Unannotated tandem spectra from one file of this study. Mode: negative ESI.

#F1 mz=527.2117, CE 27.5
59.0138 100
141.0049 11
141.0169 74
201.0260 5

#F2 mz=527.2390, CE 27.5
78.9591 9
110.9853 5
277.2172 100
278.2208 4
445.2358 34

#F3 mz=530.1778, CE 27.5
61.9883 100

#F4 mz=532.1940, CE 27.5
61.9883 100

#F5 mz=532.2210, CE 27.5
78.9591 37
140.0119 10
152.9961 5
196.0380 14
277.2173 100
474.2624 77
532.2208 28

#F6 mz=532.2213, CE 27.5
78.9591 10
140.0122 4
277.2173 100
335.1774 5
474.2625 38
532.2210 25

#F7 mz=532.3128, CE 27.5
61.9884 4
78.9591 4
253.0928 13
253.2173 100

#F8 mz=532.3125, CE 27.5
61.9882 10
78.9591 21
152.9958 16
196.8947 31
197.8950 15
253.0932 12
253.2172 100
431.2207 4
496.2711 4

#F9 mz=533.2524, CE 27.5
59.0139 16
197.0226 17
273.2226 27
335.2228 100
533.2496 75

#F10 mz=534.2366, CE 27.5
78.9591 26
140.0119 7
196.0375 10
279.2330 100
476.2784 63
534.2360 25

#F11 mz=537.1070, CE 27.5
111.0088 82
151.0013 62
176.9804 14
194.9910 100

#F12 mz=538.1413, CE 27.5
61.9883 100

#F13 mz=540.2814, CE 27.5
59.0138 6
69.0345 5
335.2227 100
336.2248 5
540.2814 5

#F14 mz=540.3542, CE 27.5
61.9883 100
65.9877 4
69.0324 4
104.1174 4
152.9966 9
160.8430 5
239.1052 5
255.2329 18
483.2724 13

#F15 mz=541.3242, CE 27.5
60.9930 15
88.9880 100
89.0244 20

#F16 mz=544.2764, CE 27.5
61.9883 100

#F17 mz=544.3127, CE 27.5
59.0139 19
61.9884 100
69.0795 99
96.9601 42
142.1877 15
225.0749 17
316.2333 19
320.3886 18
501.3111 26

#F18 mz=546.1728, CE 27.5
61.9883 100

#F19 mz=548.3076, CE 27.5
61.9883 100

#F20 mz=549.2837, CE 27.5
50.8283 34
69.2360 40
69.2389 100
69.2427 87
73.2160 35
124.3977 33
215.0922 34
220.5994 46
263.7855 35

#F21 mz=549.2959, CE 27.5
96.9601 100

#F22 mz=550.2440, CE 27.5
78.9591 20
96.9601 100
196.0379 6
255.2331 26
452.2780 17

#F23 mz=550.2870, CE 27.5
61.9883 100

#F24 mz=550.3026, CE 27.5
61.9882 100
210.2426 24
219.0113 29
272.9941 25
550.2953 28

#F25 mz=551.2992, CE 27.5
61.9881 13
71.0283 10
78.9589 25
96.9600 100
109.9838 9
152.9958 13
256.2364 11
279.2320 16
420.7000 13
453.2787 16
457.7535 10
551.3044 24

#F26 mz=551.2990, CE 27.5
70.8827 26
78.9592 46
255.2327 100
279.2322 61
373.1411 22
413.1889 20
423.9473 20
483.2723 60
551.2993 31

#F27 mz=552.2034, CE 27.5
61.9883 17
78.9591 100
96.9602 12
98.9561 17
99.9258 14
115.9210 12
141.9604 13
152.9959 53
179.8924 18
180.9002 12
196.8949 33
255.2330 27
516.1821 18
552.2028 59

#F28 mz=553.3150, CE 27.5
59.0136 100
61.9881 76
68.0577 28
70.9434 31
281.2492 52
451.3385 59

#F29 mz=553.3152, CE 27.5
75.8888 50
154.9672 54
176.0899 52
281.2480 84
553.3127 100

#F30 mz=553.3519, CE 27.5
59.0140 13
61.9884 100
78.9590 40
96.9602 99
124.8441 11
152.9960 38
220.9609 12
255.2323 27
256.2366 25
484.2760 25
517.0856 18

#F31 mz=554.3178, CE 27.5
61.9883 100
80.9651 8

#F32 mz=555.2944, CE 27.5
59.0138 7
327.2531 6
357.2645 100
358.2677 4
555.2932 15

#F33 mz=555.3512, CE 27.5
59.0138 100
103.0150 90

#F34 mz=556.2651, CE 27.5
78.9590 35
140.0121 7
152.9958 6
196.0380 18
277.2172 100
474.2624 85
475.2677 4

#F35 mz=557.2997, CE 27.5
59.0137 5
61.9882 5
78.9592 13
152.9959 7
231.2116 4
242.0799 5
275.2015 100
500.2784 75

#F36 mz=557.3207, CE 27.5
61.9883 100

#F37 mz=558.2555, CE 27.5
61.9883 100

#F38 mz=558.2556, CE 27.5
61.9883 100
333.2082 5

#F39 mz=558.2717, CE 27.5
61.9883 32
78.9591 10
196.0381 4
279.2329 100
280.2363 5
476.2782 34

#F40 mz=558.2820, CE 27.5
78.9591 11
279.2328 100
476.2778 37

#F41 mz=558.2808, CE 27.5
78.9590 29
140.0119 7
196.0379 14
279.2329 100
280.2365 4
476.2782 72

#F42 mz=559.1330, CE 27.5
96.9601 100

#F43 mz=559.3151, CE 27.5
61.9883 9
78.9591 25
152.9958 6
224.0696 10
277.2172 96
502.2939 100

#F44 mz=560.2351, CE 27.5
61.9883 100

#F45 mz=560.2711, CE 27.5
61.9883 100

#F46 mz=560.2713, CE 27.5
61.9883 100

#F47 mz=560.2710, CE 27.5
61.9883 100

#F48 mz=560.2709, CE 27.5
61.9883 100

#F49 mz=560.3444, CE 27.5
71.0763 5
89.0248 5
253.0929 10
281.2488 100

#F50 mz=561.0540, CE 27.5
96.9601 100
399.0034 7
463.0891 5

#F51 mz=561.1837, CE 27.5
93.0346 7
147.0452 5
160.0404 5
174.0560 23
221.0607 8
238.0643 28
239.0714 100
240.0782 8
252.0664 7
265.0740 4
266.0821 77
267.0897 93
268.0948 5
561.1849 91

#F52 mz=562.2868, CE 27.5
61.9883 100
121.0295 13
179.0349 8
277.2170 36
502.2941 14

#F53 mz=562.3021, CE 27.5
61.9882 100
91.0064 31
130.0871 32
166.0142 29
474.5697 31
488.1449 35
531.5632 33

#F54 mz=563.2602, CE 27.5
78.9591 50
152.9960 58
171.0067 16
227.0319 5
245.0428 77
253.2168 38
267.0117 7
281.2497 8
329.9955 4
481.2570 100
506.3206 9

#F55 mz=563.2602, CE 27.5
78.9590 40
96.9696 4
152.9958 50
171.0061 13
245.0428 60
253.2170 35
481.2575 100
482.2571 6

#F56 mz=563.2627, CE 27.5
51.9525 38
61.9882 100
104.0105 44
291.1950 77
472.7029 50
563.2590 92

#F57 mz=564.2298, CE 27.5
61.9883 100

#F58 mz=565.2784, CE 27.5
61.9885 60
78.9590 53
173.8660 50
275.2019 56
293.2150 53
565.2789 100

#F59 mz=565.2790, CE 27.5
170.0980 56
330.6842 58
400.2856 61
464.0613 73
565.2746 100

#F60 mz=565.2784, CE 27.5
61.9882 97
93.9631 73
162.9241 100
555.4036 88

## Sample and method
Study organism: Sagittaria trifolia
MS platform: Q Exactive
Data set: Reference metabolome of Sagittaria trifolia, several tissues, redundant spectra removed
